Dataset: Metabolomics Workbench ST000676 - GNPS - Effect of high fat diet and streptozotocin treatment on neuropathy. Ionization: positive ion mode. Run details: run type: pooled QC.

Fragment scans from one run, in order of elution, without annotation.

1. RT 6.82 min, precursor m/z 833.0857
146.9816 7
184.0715 7
627.5279 6
628.5295 7
649.5115 78
650.5168 82
773.5065 59
774.5100 100

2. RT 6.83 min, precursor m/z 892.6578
184.0739 8
526.3188 8
810.5621 7
810.6213 10
834.5970 100
892.6566 14

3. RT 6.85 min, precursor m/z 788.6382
125.0003 6
184.0734 100
185.0764 58
186.0780 31
786.0923 16

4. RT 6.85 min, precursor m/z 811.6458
86.0979 4
125.0004 9
184.0731 100
184.9617 6
185.0754 37
525.3749 6
809.0197 26

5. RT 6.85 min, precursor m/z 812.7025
124.9999 6
184.0732 100
185.0761 56
186.0778 31
810.0170 17

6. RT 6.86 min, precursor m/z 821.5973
184.0732 22
649.5173 12
773.5106 11
810.6010 100
811.6049 19
812.6017 9
813.6114 5

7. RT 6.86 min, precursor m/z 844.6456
184.0734 10
786.6022 100
844.6531 23

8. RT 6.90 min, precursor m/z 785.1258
184.0730 100
185.0753 11
761.5850 5
782.5632 5

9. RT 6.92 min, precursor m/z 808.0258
146.9808 7
184.0727 39
603.5322 16
625.5146 71
749.5079 100
786.5962 85
787.6014 88
788.6037 29
805.9991 4

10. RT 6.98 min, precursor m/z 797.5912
146.9822 5
184.0725 94
185.0753 7
592.5401 7
608.5646 6
614.5143 20
625.5193 10
628.5352 8
738.5119 34
749.5110 12
786.5988 100
787.5978 15

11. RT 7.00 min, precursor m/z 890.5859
184.0731 18
625.5170 11
749.5078 17
808.5785 100
832.5879 8
834.5984 94

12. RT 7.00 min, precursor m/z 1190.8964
184.0715 16
760.5819 11
761.5717 12
774.6071 24
775.5981 15
782.5651 23
786.5977 100
787.5916 37
787.6168 26
788.5999 12
808.5747 100
809.5775 49
810.5974 28
812.5962 21
832.5872 23
833.5789 17
834.5894 15
837.6443 13

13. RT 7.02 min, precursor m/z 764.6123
184.0730 10
579.5361 83
623.5312 28
764.6080 100

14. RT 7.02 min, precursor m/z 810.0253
184.0739 100

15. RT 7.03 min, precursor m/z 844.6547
184.0733 13
786.6014 100

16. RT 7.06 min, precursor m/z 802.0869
184.0725 100
185.0758 17
219.1773 4
768.5845 8
769.5925 8
774.5982 4
802.0897 6

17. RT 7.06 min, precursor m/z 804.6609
184.0718 13
746.6029 100

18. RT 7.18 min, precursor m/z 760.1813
184.0737 100
185.0761 12
742.6295 4

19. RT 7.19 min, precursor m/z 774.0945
184.0733 100
185.0767 13
594.5787 13
612.5937 33
725.5019 5
726.5204 7
762.5975 82
763.6064 66
774.0889 23

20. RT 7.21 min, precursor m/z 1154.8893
534.5199 37
534.5532 29
603.4850 36
603.5807 30
760.6437 34
762.5834 43
762.6190 94
763.5955 94
764.6232 43
784.5620 29
784.5837 64
785.5549 100
785.5986 43
789.6521 26
810.6439 53
1119.7615 31
1119.8370 31
1137.7876 87

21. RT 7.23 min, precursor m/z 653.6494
102.1284 9
264.2695 30
282.2797 4
516.5161 6
534.5243 100
552.5355 53
653.6473 29

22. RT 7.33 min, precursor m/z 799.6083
184.0728 65
185.0760 6
194.0568 4
392.2892 5
606.5527 4
627.5257 8
751.5235 10
781.6337 5
788.6099 100
789.6164 15

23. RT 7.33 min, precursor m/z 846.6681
184.0730 10
788.6146 100
846.6614 31

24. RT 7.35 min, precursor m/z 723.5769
580.5350 28
581.5401 19
582.5443 100

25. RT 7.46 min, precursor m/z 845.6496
184.0735 8
197.0782 2
662.5661 2
758.5710 4
786.5504 4
786.6030 2
787.6024 33
788.6247 2
789.6187 15
828.6168 2
837.6300 2
845.6520 100

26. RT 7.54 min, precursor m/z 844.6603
184.0722 8
664.6247 2
682.6311 5
785.5429 6
786.6011 32
788.6107 17
844.6502 100

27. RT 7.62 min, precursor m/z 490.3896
83.0869 3
100.1135 64
149.0271 5
165.0978 4
305.2171 4
318.1096 6
490.3922 100

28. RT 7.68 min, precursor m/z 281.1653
122.0326 7
123.0340 5
149.0234 61
150.0262 93
151.0285 100
206.0907 5
207.0929 14
281.1642 20

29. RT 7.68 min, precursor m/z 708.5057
495.2752 4
551.3223 8
551.3431 4
566.5623 1
567.5611 16
593.5040 4
607.3825 6
663.4529 22
667.2129 4
667.2562 1
708.5110 100

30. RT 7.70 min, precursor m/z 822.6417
184.0729 10
626.5817 2
652.6029 3
750.5795 5
776.5915 5
809.6494 30
810.6522 5
822.6381 100
